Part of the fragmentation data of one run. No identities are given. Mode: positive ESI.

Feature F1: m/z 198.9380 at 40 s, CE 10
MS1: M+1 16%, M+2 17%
ions <- data.frame(mz = c(85.044, 98.976, 108.961, 108.965, 109.925, 122.945, 154.968, 158.918, 182.962, 189.831),
  RelativeIntensity = c(28, 53, 61, 39, 28, 38, 31, 55, 100, 30))

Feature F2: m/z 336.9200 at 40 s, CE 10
ions <- data.frame(mz = c(99.933, 110.962, 154.965, 157.004, 171.203, 182.960, 184.959, 201.970, 210.900, 213.795, 237.876, 252.864, 330.297, 330.379),
  RelativeIntensity = c(22, 26, 44, 17, 18, 100, 34, 31, 31, 17, 17, 39, 24, 21))

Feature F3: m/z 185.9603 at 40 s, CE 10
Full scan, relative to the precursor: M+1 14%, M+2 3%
ions <- data.frame(mz = c(82.982, 90.924, 99.946, 110.960, 118.842, 126.974, 141.069),
  RelativeIntensity = c(39, 28, 20, 34, 18, 100, 18))

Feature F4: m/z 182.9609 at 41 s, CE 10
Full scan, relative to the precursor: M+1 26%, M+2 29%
ions <- data.frame(mz = c(51.006, 83.984, 87.972, 126.974, 136.035, 137.917, 144.980),
  RelativeIntensity = c(28, 100, 30, 88, 58, 28, 32))

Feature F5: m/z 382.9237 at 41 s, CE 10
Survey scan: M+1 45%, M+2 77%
ions <- data.frame(mz = c(178.951, 179.952, 205.881, 222.933, 222.940, 223.941, 249.888, 276.895, 295.878, 320.865, 336.913, 338.919, 339.864, 340.877),
  RelativeIntensity = c(69, 100, 40, 47, 49, 39, 48, 39, 56, 55, 74, 94, 77, 97))

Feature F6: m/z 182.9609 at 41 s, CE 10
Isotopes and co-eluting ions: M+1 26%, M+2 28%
ions <- data.frame(mz = c(66.031, 74.975, 94.131, 96.970, 118.982, 138.184, 169.097),
  RelativeIntensity = c(45, 100, 48, 19, 20, 19, 27))

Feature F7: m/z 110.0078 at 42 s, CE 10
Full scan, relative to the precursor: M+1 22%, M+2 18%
ions <- data.frame(mz = c(53.498, 68.302, 70.309, 73.492, 78.853, 81.770, 82.251, 85.643, 105.362),
  RelativeIntensity = c(86, 80, 100, 80, 80, 86, 80, 86, 92))

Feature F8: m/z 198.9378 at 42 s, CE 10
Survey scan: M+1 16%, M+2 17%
ions <- data.frame(mz = c(82.997, 108.961, 114.906, 117.932, 128.912, 182.961),
  RelativeIntensity = c(49, 46, 36, 19, 21, 100))

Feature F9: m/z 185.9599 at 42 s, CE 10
ions <- data.frame(mz = c(114.092, 126.969, 171.143, 171.151),
  RelativeIntensity = c(49, 26, 67, 100))

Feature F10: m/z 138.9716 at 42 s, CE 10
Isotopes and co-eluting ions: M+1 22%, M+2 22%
ions <- data.frame(mz = c(80.670, 82.012, 97.969),
  RelativeIntensity = c(93, 100, 100))

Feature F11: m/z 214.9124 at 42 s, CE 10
ions <- data.frame(mz = c(67.087, 77.887, 94.126, 107.063, 130.960, 138.048, 161.956, 181.196),
  RelativeIntensity = c(59, 52, 54, 63, 100, 59, 85, 52))

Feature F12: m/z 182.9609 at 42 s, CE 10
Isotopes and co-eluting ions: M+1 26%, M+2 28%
ions <- data.frame(mz = c(51.325, 69.389, 96.067, 126.971, 130.068, 166.512, 170.227, 172.565),
  RelativeIntensity = c(31, 27, 51, 58, 31, 100, 25, 42))

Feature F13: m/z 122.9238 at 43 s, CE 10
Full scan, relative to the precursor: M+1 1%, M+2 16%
ions <- data.frame(mz = c(50.046, 63.957, 71.057, 79.078, 82.909, 94.080, 102.868),
  RelativeIntensity = c(69, 46, 63, 91, 100, 40, 57))

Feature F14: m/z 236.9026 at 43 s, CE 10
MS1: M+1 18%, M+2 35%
ions <- data.frame(mz = c(79.901, 119.974, 151.996, 196.930),
  RelativeIntensity = c(71, 67, 71, 100))

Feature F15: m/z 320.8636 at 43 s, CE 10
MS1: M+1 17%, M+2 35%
ions <- data.frame(mz = c(122.922, 122.926, 140.053, 179.813, 228.287, 282.346),
  RelativeIntensity = c(100, 44, 66, 78, 78, 74))

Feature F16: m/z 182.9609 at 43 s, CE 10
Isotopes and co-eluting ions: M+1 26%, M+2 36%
ions <- data.frame(mz = c(66.794, 85.855, 96.973, 118.240, 132.603, 141.136, 149.797),
  RelativeIntensity = c(48, 100, 56, 27, 31, 56, 42))

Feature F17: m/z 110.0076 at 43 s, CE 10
ions <- data.frame(mz = c(51.249, 58.850, 62.979, 67.328, 77.034, 102.747),
  RelativeIntensity = c(94, 100, 88, 100, 94, 100))

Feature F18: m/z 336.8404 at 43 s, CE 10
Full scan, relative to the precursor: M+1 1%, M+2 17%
ions <- data.frame(mz = c(69.026, 228.962, 241.143, 243.255, 324.311),
  RelativeIntensity = c(57, 48, 100, 48, 48))

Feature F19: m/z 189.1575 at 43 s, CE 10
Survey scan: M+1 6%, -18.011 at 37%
ions <- data.frame(mz = c(70.966, 84.082, 85.085, 108.024, 116.996, 130.087, 137.876, 144.971, 160.094, 167.006, 172.145, 180.033, 189.154),
  RelativeIntensity = c(31, 62, 98, 31, 31, 33, 31, 31, 33, 31, 44, 33, 100))

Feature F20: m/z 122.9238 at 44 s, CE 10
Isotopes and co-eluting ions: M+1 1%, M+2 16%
ions <- data.frame(mz = c(64.860, 66.191, 70.267, 101.517, 115.188),
  RelativeIntensity = c(88, 100, 94, 88, 88))

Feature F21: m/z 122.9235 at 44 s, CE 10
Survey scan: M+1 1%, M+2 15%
ions <- data.frame(mz = c(52.049, 55.083, 69.698, 69.847, 81.099, 87.469, 95.326),
  RelativeIntensity = c(90, 48, 45, 100, 42, 45, 45))

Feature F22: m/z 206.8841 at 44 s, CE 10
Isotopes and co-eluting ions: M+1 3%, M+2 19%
ions <- data.frame(mz = c(62.022, 66.008, 177.876, 182.136, 189.119),
  RelativeIntensity = c(93, 100, 100, 93, 93))

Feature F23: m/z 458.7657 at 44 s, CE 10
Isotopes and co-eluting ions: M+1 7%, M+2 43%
ions <- data.frame(mz = c(87.079, 87.892, 122.873, 122.924, 124.922, 163.886, 206.885, 208.880, 208.885, 210.776, 210.880, 285.115, 290.845, 314.189),
  RelativeIntensity = c(6, 2, 2, 100, 7, 3, 24, 5, 11, 3, 4, 2, 13, 5))

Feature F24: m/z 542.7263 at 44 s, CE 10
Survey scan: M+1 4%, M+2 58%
ions <- data.frame(mz = c(122.924, 124.919, 124.923, 206.884, 208.883, 290.845, 292.844, 293.847, 374.806, 404.667),
  RelativeIntensity = c(68, 5, 13, 100, 18, 29, 13, 5, 3, 2))

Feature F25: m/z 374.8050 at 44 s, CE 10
ions <- data.frame(mz = c(122.924, 179.159, 201.092, 206.881, 223.021, 248.054, 325.048, 364.039),
  RelativeIntensity = c(100, 62, 62, 79, 67, 62, 58, 58))

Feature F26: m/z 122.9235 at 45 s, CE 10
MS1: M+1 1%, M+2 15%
ions <- data.frame(mz = c(76.741, 79.376, 98.649, 108.420),
  RelativeIntensity = c(100, 93, 100, 93))

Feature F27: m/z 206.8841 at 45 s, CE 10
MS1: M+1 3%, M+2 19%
ions <- data.frame(mz = c(62.929, 71.550, 77.551, 77.957, 112.535, 124.920),
  RelativeIntensity = c(60, 47, 47, 57, 50, 100))

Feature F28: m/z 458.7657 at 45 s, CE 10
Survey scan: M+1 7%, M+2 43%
ions <- data.frame(mz = c(71.099, 122.924, 124.921, 149.869, 195.109, 206.884, 207.889, 208.765, 208.878, 208.886, 252.861, 290.846, 374.908, 413.307),
  RelativeIntensity = c(2, 100, 19, 3, 2, 84, 3, 3, 8, 9, 2, 11, 3, 3))

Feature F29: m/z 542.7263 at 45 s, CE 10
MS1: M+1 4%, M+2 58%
ions <- data.frame(mz = c(122.924, 124.921, 206.884, 208.880, 290.845, 292.839, 292.846),
  RelativeIntensity = c(96, 22, 100, 23, 36, 3, 11))

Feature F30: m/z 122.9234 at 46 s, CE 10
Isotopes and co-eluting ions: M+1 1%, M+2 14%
ions <- data.frame(mz = c(50.123, 53.561, 60.461, 61.101, 63.904, 64.121, 64.334, 86.506, 92.705, 99.875, 110.548, 120.770),
  RelativeIntensity = c(67, 71, 36, 36, 48, 40, 100, 79, 38, 36, 36, 36))

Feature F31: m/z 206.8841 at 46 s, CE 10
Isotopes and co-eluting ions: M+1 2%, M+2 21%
ions <- data.frame(mz = c(63.942, 76.003, 81.095, 107.843),
  RelativeIntensity = c(56, 100, 60, 52))

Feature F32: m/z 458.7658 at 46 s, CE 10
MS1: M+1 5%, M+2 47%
ions <- data.frame(mz = c(68.078, 122.924, 124.922, 149.929, 206.885, 208.883, 210.880, 292.872, 309.222, 320.009, 368.027, 369.281, 386.218, 418.037),
  RelativeIntensity = c(4, 100, 27, 4, 66, 30, 6, 5, 7, 6, 5, 4, 6, 12))

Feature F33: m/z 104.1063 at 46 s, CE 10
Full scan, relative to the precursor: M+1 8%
ions <- data.frame(mz = c(64.774, 66.842, 67.242, 70.909, 80.556, 96.763, 99.721, 104.106),
  RelativeIntensity = c(5, 5, 5, 5, 5, 5, 5, 100))

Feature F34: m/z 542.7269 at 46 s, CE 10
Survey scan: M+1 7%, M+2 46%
ions <- data.frame(mz = c(107.938, 122.923, 124.920, 206.884, 207.889, 208.882, 208.974, 209.007, 222.987, 290.844, 292.842, 458.966, 463.016, 474.302),
  RelativeIntensity = c(3, 100, 16, 77, 4, 13, 9, 3, 9, 18, 13, 5, 5, 4))

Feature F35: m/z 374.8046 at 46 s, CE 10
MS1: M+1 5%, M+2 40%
ions <- data.frame(mz = c(115.932, 123.001, 124.923, 145.128, 146.018, 184.201, 184.777, 208.973, 239.019, 244.233, 258.993, 312.738, 323.024, 337.660),
  RelativeIntensity = c(33, 46, 48, 48, 33, 33, 33, 78, 96, 33, 52, 100, 100, 83))

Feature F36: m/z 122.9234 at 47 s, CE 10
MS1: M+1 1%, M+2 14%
ions <- data.frame(mz = c(57.039, 61.115, 66.095, 68.430, 71.232, 81.471, 89.311, 97.148, 103.516, 121.041),
  RelativeIntensity = c(100, 94, 100, 88, 100, 94, 88, 88, 94, 94))

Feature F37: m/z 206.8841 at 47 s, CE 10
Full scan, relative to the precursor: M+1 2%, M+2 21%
ions <- data.frame(mz = c(51.513, 68.842, 77.348, 105.668, 128.073, 167.170, 180.831),
  RelativeIntensity = c(47, 45, 45, 48, 100, 42, 45))

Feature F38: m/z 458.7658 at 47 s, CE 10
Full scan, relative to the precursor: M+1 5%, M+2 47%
ions <- data.frame(mz = c(56.902, 64.987, 72.040, 76.082, 104.102, 136.989, 138.874, 156.080, 233.186, 261.930, 314.128, 369.044, 371.977, 374.912),
  RelativeIntensity = c(41, 38, 41, 41, 86, 100, 43, 41, 51, 65, 51, 41, 81, 49))

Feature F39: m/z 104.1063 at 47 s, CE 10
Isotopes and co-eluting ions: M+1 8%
ions <- data.frame(mz = c(50.119, 53.298, 59.914, 61.387, 66.387, 66.890, 70.817, 85.260, 104.106),
  RelativeIntensity = c(11, 10, 12, 11, 10, 10, 12, 10, 100))

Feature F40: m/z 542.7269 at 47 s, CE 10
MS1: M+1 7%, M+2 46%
ions <- data.frame(mz = c(100.882, 124.104, 180.191, 222.987, 330.003, 340.990, 382.971, 402.040, 405.750, 405.777, 455.811, 502.791, 524.954, 530.346),
  RelativeIntensity = c(35, 35, 48, 48, 38, 100, 62, 60, 50, 40, 38, 38, 77, 43))

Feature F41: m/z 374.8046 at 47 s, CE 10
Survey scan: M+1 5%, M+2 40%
ions <- data.frame(mz = c(50.058, 83.112, 111.841, 137.081, 164.821, 241.957, 244.036, 251.795, 295.034, 295.114, 340.028, 340.822, 341.387, 358.020),
  RelativeIntensity = c(45, 45, 45, 45, 100, 48, 90, 45, 100, 48, 84, 52, 48, 48))

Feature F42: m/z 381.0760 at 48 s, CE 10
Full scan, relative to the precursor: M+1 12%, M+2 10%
ions <- data.frame(mz = c(157.978, 193.122, 206.951, 233.048, 237.993, 243.985, 292.045, 300.006, 307.113, 349.352, 364.031, 372.271, 372.340, 381.078),
  RelativeIntensity = c(26, 21, 18, 22, 16, 21, 17, 24, 20, 22, 17, 25, 27, 100))

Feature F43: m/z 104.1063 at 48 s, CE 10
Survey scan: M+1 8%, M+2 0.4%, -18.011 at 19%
ions <- data.frame(mz = c(62.042, 76.976, 84.864, 104.106),
  RelativeIntensity = c(13, 19, 14, 100))

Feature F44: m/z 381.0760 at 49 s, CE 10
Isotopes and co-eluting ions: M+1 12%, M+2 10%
ions <- data.frame(mz = c(156.999, 170.047, 192.969, 195.992, 203.996, 232.013, 233.952, 236.993, 254.075, 278.002, 306.975, 365.025, 367.030, 381.076),
  RelativeIntensity = c(4, 12, 6, 4, 6, 5, 5, 7, 4, 5, 6, 5, 7, 100))

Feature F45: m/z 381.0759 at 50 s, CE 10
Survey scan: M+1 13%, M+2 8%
ions <- data.frame(mz = c(168.030, 188.805, 197.980, 211.013, 240.971, 242.982, 243.909, 267.903, 308.068, 333.249, 363.174, 365.029, 366.032, 381.072),
  RelativeIntensity = c(12, 13, 11, 20, 22, 21, 11, 25, 22, 12, 13, 16, 12, 100))

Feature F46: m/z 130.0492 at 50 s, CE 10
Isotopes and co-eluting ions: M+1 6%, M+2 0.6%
ions <- data.frame(mz = c(51.917, 84.043, 85.046, 130.046),
  RelativeIntensity = c(29, 100, 46, 61))

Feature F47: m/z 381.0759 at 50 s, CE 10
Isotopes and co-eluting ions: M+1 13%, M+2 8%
ions <- data.frame(mz = c(110.089, 116.094, 120.118, 171.989, 183.049, 184.950, 193.898, 201.014, 221.021, 271.036, 275.990, 308.825, 311.169, 381.075),
  RelativeIntensity = c(1, 1, 1, 1, 2, 2, 1, 4, 1, 3, 2, 1, 1, 100))

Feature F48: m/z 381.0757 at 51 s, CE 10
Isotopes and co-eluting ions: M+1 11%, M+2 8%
ions <- data.frame(mz = c(120.093, 124.098, 175.964, 238.861, 241.170, 284.689, 295.808, 298.011, 298.096, 299.338, 302.250, 306.051, 377.692, 381.076),
  RelativeIntensity = c(1, 1, 1, 1, 1, 1, 1, 1, 1, 1, 1, 1, 1, 100))

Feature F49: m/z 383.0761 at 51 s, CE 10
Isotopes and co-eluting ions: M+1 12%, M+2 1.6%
ions <- data.frame(mz = c(56.066, 104.968, 153.969, 179.971, 206.821, 268.177, 274.830, 281.141, 302.047, 343.027, 349.405, 367.079, 381.064, 383.077),
  RelativeIntensity = c(2, 2, 6, 7, 3, 3, 2, 2, 4, 3, 4, 6, 4, 100))

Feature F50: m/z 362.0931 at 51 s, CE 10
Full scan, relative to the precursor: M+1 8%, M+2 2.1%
ions <- data.frame(mz = c(98.975, 170.031, 170.994, 182.034, 182.991, 185.039, 186.047, 203.051, 219.019, 261.030, 277.215, 281.067, 340.856, 347.383),
  RelativeIntensity = c(6, 4, 13, 5, 6, 60, 7, 100, 4, 4, 6, 5, 4, 6))

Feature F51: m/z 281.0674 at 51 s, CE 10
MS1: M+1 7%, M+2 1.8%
ions <- data.frame(mz = c(98.973, 188.950, 244.870, 265.058),
  RelativeIntensity = c(58, 100, 88, 54))

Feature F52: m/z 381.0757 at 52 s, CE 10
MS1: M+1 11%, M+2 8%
ions <- data.frame(mz = c(201.014, 219.027, 329.955, 381.076),
  RelativeIntensity = c(1, 1, 1, 100))

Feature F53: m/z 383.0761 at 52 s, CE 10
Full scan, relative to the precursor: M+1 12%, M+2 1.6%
ions <- data.frame(mz = c(85.972, 134.024, 136.060, 137.065, 150.945, 164.804, 221.021, 284.831, 328.826, 329.887, 383.075),
  RelativeIntensity = c(3, 4, 10, 3, 5, 3, 3, 3, 3, 3, 100))

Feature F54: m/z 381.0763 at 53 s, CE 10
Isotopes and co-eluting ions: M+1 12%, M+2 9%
ions <- data.frame(mz = c(109.957, 125.950, 199.950, 201.010, 201.017, 215.876, 219.033, 237.943, 262.716, 263.285, 338.729, 359.010, 381.077),
  RelativeIntensity = c(1, 1, 1, 1, 1, 1, 1, 1, 1, 1, 1, 1, 100))

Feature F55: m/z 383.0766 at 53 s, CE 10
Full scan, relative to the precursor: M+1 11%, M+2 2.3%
ions <- data.frame(mz = c(86.059, 88.023, 122.041, 127.940, 136.061, 136.073, 165.139, 171.146, 175.968, 226.909, 237.937, 251.099, 273.885, 383.072),
  RelativeIntensity = c(8, 11, 8, 7, 44, 10, 9, 16, 14, 34, 7, 10, 11, 100))

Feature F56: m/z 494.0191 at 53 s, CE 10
ions <- data.frame(mz = c(151.906, 198.972, 200.968, 211.925, 253.125, 265.937, 271.940, 271.950, 273.948, 276.005, 313.955, 324.870, 331.968, 373.980),
  RelativeIntensity = c(10, 6, 5, 100, 5, 7, 6, 9, 5, 10, 7, 6, 13, 5))

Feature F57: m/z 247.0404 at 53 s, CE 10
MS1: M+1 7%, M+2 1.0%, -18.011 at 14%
ions <- data.frame(mz = c(98.983, 113.960, 137.835, 146.885, 152.963, 153.083, 175.022, 230.034, 232.868, 247.044),
  RelativeIntensity = c(57, 14, 14, 14, 18, 15, 16, 24, 36, 100))

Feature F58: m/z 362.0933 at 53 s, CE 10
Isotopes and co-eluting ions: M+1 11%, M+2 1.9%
ions <- data.frame(mz = c(98.977, 152.983, 170.043, 183.031, 185.040, 191.036, 203.051, 206.841, 217.080, 278.132, 308.082, 321.038, 327.965, 334.018),
  RelativeIntensity = c(16, 6, 9, 12, 63, 25, 100, 11, 8, 8, 7, 9, 8, 8))

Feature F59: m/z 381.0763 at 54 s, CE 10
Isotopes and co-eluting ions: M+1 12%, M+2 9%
ions <- data.frame(mz = c(129.138, 134.026, 202.016, 209.004, 210.265, 218.995, 219.022, 281.010, 286.139, 307.820, 315.682, 338.987, 349.985, 381.076),
  RelativeIntensity = c(1, 1, 1, 1, 1, 1, 1, 1, 1, 1, 1, 1, 1, 100))

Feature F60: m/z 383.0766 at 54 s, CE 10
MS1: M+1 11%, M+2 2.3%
ions <- data.frame(mz = c(103.847, 113.938, 131.102, 136.058, 136.063, 138.119, 189.933, 302.806, 304.809, 307.123, 341.125, 342.418, 352.372, 383.076),
  RelativeIntensity = c(5, 6, 5, 14, 9, 5, 5, 6, 7, 5, 5, 5, 5, 100))

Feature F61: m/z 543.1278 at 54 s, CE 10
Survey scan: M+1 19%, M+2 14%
ions <- data.frame(mz = c(67.014, 83.038, 98.955, 185.141, 189.863, 287.360, 346.954, 389.243, 416.427, 438.460, 448.932, 501.858, 543.120, 543.130),
  RelativeIntensity = c(11, 10, 13, 16, 11, 11, 13, 11, 11, 11, 11, 11, 37, 100))

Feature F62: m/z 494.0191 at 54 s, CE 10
ions <- data.frame(mz = c(93.913, 151.906, 181.921, 200.915, 211.923, 211.932, 272.951, 276.001, 306.012, 313.955, 317.996, 331.965, 395.889, 487.543),
  RelativeIntensity = c(29, 91, 34, 37, 100, 97, 29, 47, 46, 32, 51, 34, 34, 37))

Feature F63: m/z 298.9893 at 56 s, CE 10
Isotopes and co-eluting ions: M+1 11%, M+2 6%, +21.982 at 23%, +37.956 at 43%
ions <- data.frame(mz = c(64.984, 114.052, 117.898, 156.176, 166.969, 216.895, 220.924, 274.015, 278.731, 280.121),
  RelativeIntensity = c(38, 36, 36, 38, 36, 36, 100, 49, 41, 36))

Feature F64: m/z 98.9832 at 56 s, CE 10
ions <- data.frame(mz = c(56.832, 63.363, 66.577, 71.678, 72.474, 74.326, 76.744, 81.862, 98.984),
  RelativeIntensity = c(11, 13, 12, 13, 11, 11, 12, 12, 100))

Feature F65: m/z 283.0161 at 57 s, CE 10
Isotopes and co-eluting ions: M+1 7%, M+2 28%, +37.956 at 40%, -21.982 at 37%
ions <- data.frame(mz = c(51.073, 69.943, 74.083, 91.876, 103.912, 152.921, 231.860, 249.865, 257.900, 265.007, 266.022, 266.967, 283.012),
  RelativeIntensity = c(28, 26, 28, 26, 32, 42, 36, 38, 26, 32, 94, 26, 100))

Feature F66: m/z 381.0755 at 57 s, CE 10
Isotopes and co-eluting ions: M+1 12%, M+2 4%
ions <- data.frame(mz = c(54.058, 72.079, 81.073, 104.001, 151.907, 194.914, 222.092, 249.923, 291.891, 326.744, 329.857, 381.077),
  RelativeIntensity = c(31, 29, 29, 33, 48, 100, 31, 31, 31, 31, 29, 33))

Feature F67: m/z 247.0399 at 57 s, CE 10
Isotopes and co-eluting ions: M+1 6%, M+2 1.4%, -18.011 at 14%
ions <- data.frame(mz = c(88.935, 98.984, 155.008, 160.914, 167.974, 196.862, 198.792, 231.208, 243.109, 247.041),
  RelativeIntensity = c(20, 28, 23, 68, 32, 42, 38, 20, 30, 100))

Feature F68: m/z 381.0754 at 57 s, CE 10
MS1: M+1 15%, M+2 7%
ions <- data.frame(mz = c(60.044, 97.072, 126.880, 135.857, 148.146, 191.893, 218.102, 256.737, 261.793, 266.838, 272.206, 283.001, 316.876, 381.074),
  RelativeIntensity = c(10, 10, 9, 10, 10, 14, 11, 10, 12, 14, 12, 12, 25, 100))

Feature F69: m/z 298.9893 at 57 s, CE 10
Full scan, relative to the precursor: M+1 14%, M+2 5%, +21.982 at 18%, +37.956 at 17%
ions <- data.frame(mz = c(97.929, 178.827, 263.844, 281.052, 290.797),
  RelativeIntensity = c(58, 58, 54, 77, 100))

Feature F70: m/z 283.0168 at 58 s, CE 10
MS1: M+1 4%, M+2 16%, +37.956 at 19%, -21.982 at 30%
ions <- data.frame(mz = c(63.075, 69.012, 103.942, 122.912, 123.162, 141.952, 153.909, 206.020, 228.993, 245.738, 256.992, 266.920, 279.801, 283.016),
  RelativeIntensity = c(44, 44, 100, 44, 47, 41, 76, 65, 71, 44, 44, 65, 47, 56))

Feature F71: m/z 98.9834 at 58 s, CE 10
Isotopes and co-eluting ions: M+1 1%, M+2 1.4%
ions <- data.frame(mz = c(53.110, 88.463, 89.082, 93.492, 96.577),
  RelativeIntensity = c(100, 100, 100, 100, 93))

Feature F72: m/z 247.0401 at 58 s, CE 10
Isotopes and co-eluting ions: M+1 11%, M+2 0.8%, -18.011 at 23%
ions <- data.frame(mz = c(80.973, 98.981, 114.115, 156.870, 196.191, 231.033, 247.037),
  RelativeIntensity = c(67, 63, 35, 100, 30, 63, 98))

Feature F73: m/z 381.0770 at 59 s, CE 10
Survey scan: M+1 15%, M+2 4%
ions <- data.frame(mz = c(89.933, 129.872, 152.898, 213.903, 224.830, 313.134, 332.674, 357.292, 378.403),
  RelativeIntensity = c(37, 37, 100, 46, 39, 37, 73, 34, 37))

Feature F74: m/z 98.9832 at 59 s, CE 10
ions <- data.frame(mz = c(75.874, 78.160, 79.759),
  RelativeIntensity = c(100, 94, 94))

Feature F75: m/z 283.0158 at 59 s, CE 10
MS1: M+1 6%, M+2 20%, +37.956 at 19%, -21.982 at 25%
ions <- data.frame(mz = c(100.992, 111.013, 120.968, 133.895, 138.073, 172.860, 200.921, 271.881, 283.013, 283.019),
  RelativeIntensity = c(46, 15, 26, 32, 15, 54, 19, 14, 51, 100))

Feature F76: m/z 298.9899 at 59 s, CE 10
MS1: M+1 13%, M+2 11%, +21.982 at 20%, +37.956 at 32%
ions <- data.frame(mz = c(108.914, 114.156, 126.055, 267.808, 298.987),
  RelativeIntensity = c(29, 29, 100, 29, 71))

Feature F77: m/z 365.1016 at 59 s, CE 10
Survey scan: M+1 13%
ions <- data.frame(mz = c(73.942, 104.013, 111.969, 129.076, 172.860, 207.838, 216.181, 306.046, 324.680, 336.860, 338.209, 365.097),
  RelativeIntensity = c(21, 21, 25, 21, 45, 35, 27, 20, 48, 52, 20, 100))

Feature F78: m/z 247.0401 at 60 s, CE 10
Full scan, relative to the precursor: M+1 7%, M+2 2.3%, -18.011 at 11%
ions <- data.frame(mz = c(76.064, 104.929, 229.027, 230.035, 247.042),
  RelativeIntensity = c(16, 15, 72, 22, 100))

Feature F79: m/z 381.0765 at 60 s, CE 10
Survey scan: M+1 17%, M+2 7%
ions <- data.frame(mz = c(168.978, 169.908, 172.807, 173.061, 211.921, 245.869, 334.656, 349.989, 376.208, 381.073),
  RelativeIntensity = c(42, 58, 39, 42, 53, 100, 39, 44, 42, 61))

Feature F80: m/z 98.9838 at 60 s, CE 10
ions <- data.frame(mz = c(86.922, 98.981),
  RelativeIntensity = c(78, 100))

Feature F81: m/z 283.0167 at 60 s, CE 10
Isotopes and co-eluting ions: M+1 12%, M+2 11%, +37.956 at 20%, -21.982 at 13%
ions <- data.frame(mz = c(56.056, 70.918, 114.059, 122.941, 150.062, 151.891, 152.903, 160.042, 168.064, 195.932, 283.014),
  RelativeIntensity = c(35, 35, 33, 100, 37, 49, 72, 33, 56, 44, 95))

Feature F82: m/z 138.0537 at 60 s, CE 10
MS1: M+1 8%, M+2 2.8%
ions <- data.frame(mz = c(72.057, 136.040, 138.052, 138.056),
  RelativeIntensity = c(27, 35, 100, 34))

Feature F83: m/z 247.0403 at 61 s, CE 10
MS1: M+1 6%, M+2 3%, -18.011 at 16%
ions <- data.frame(mz = c(75.891, 88.059, 99.042, 111.981, 132.903, 138.949, 185.079, 198.005, 229.026, 247.041),
  RelativeIntensity = c(17, 24, 40, 57, 23, 26, 17, 29, 85, 100))

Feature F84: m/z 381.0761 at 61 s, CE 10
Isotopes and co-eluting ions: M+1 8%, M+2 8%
ions <- data.frame(mz = c(55.931, 125.058, 128.986, 157.812, 169.905, 208.832, 223.921, 241.931, 276.822, 289.330, 298.849),
  RelativeIntensity = c(54, 54, 100, 73, 58, 85, 54, 81, 77, 54, 58))

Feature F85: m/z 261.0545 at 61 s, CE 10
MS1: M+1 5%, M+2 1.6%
ions <- data.frame(mz = c(57.006, 106.985, 169.906, 183.186, 236.782, 241.129),
  RelativeIntensity = c(48, 47, 100, 44, 44, 50))

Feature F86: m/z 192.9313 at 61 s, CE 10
ions <- data.frame(mz = c(69.012, 97.999, 133.894, 168.056),
  RelativeIntensity = c(94, 88, 94, 100))

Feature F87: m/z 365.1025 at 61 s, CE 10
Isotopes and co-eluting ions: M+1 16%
ions <- data.frame(mz = c(52.065, 72.987, 111.130, 115.953, 136.930, 194.913, 250.078, 251.825, 275.025, 285.259, 291.170, 302.999, 349.014, 365.101),
  RelativeIntensity = c(18, 16, 17, 25, 26, 19, 17, 44, 21, 17, 19, 17, 21, 100))

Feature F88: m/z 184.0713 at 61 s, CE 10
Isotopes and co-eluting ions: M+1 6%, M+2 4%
ions <- data.frame(mz = c(103.956, 112.943, 113.959, 117.870, 124.998, 159.115, 165.890, 184.071),
  RelativeIntensity = c(54, 50, 64, 50, 100, 54, 54, 79))

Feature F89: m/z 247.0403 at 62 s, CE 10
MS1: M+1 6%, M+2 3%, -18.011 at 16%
ions <- data.frame(mz = c(180.921, 188.896, 189.863, 229.032),
  RelativeIntensity = c(30, 100, 64, 30))

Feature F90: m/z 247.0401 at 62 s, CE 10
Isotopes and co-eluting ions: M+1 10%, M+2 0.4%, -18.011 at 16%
ions <- data.frame(mz = c(51.910, 52.920, 55.018, 82.033, 96.089, 152.041, 187.872, 207.977, 212.779, 229.031, 247.039),
  RelativeIntensity = c(41, 35, 59, 52, 35, 33, 37, 76, 33, 50, 100))

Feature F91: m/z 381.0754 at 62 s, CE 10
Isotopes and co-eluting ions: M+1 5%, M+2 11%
ions <- data.frame(mz = c(77.953, 110.972, 116.936, 116.946, 132.145, 198.940, 213.908, 214.944, 221.025, 223.923, 261.939, 284.912, 309.771, 381.077),
  RelativeIntensity = c(23, 32, 21, 26, 21, 21, 30, 44, 22, 29, 22, 29, 41, 100))

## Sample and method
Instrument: Waters SYNAPT G2-S
